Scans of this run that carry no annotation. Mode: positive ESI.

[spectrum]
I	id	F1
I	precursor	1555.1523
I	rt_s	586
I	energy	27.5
M/Z;I
184.074;1000
185.078;55

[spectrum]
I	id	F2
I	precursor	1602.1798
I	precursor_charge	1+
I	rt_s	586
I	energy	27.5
M/Z;I
184.074;1000
185.078;43

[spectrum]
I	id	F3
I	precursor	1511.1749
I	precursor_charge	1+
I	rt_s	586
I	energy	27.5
M/Z;I
184.074;1000

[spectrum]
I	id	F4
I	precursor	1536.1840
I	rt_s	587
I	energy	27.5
M/Z;I
184.074;1000

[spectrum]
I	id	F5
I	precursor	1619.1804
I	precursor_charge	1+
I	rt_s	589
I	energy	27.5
M/Z;I
184.074;1000
185.078;55
125.000;33

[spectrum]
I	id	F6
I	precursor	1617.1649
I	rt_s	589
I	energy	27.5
M/Z;I
184.074;1000
146.982;103
649.518;100
623.503;85
624.509;59
650.525;57
185.078;48
747.499;40
806.571;39
198.090;38
125.000;36
773.516;35

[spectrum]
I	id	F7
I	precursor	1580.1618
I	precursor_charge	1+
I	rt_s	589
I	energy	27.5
M/Z;I
184.074;1000
125.000;31

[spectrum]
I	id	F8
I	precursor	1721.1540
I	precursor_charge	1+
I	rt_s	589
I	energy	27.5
M/Z;I
184.074;1000
649.519;91
650.525;71
146.982;68
651.534;35
834.607;33
125.000;31

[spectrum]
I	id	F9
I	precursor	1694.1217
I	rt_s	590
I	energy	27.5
M/Z;I
623.503;1000
184.074;491
146.982;447
624.508;376
747.486;283
806.571;268
807.575;239
748.504;182
601.527;145
673.662;80
624.077;78
559.868;76
602.531;69
271.475;66
456.825;65
419.093;59
146.972;57
262.610;53
231.781;52
215.992;49
226.725;49
194.215;48
167.273;47
141.121;38

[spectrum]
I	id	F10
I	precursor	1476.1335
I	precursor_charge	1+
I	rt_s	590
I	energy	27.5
M/Z;I
184.074;1000
125.001;36

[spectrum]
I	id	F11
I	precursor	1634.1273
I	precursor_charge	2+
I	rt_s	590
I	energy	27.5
M/Z;I
842.731;1000
823.625;871
386.808;650

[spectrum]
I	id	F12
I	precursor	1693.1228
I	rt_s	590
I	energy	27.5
M/Z;I
623.502;1000
747.489;352
146.982;318
806.568;269
184.074;252
601.524;225
649.514;76
1053.436;71
499.828;63
432.057;59
596.491;58
291.823;49
242.132;44
160.590;36

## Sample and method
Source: Mus musculus
Acquired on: Thermo Q Exactive Orbitrap
Study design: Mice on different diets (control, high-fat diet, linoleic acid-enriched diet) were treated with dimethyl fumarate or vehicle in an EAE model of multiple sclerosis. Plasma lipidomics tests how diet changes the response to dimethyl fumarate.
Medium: linoleic acid-enriched diet
Treatment: dimethyl fumarate
Material: blood plasma
Sample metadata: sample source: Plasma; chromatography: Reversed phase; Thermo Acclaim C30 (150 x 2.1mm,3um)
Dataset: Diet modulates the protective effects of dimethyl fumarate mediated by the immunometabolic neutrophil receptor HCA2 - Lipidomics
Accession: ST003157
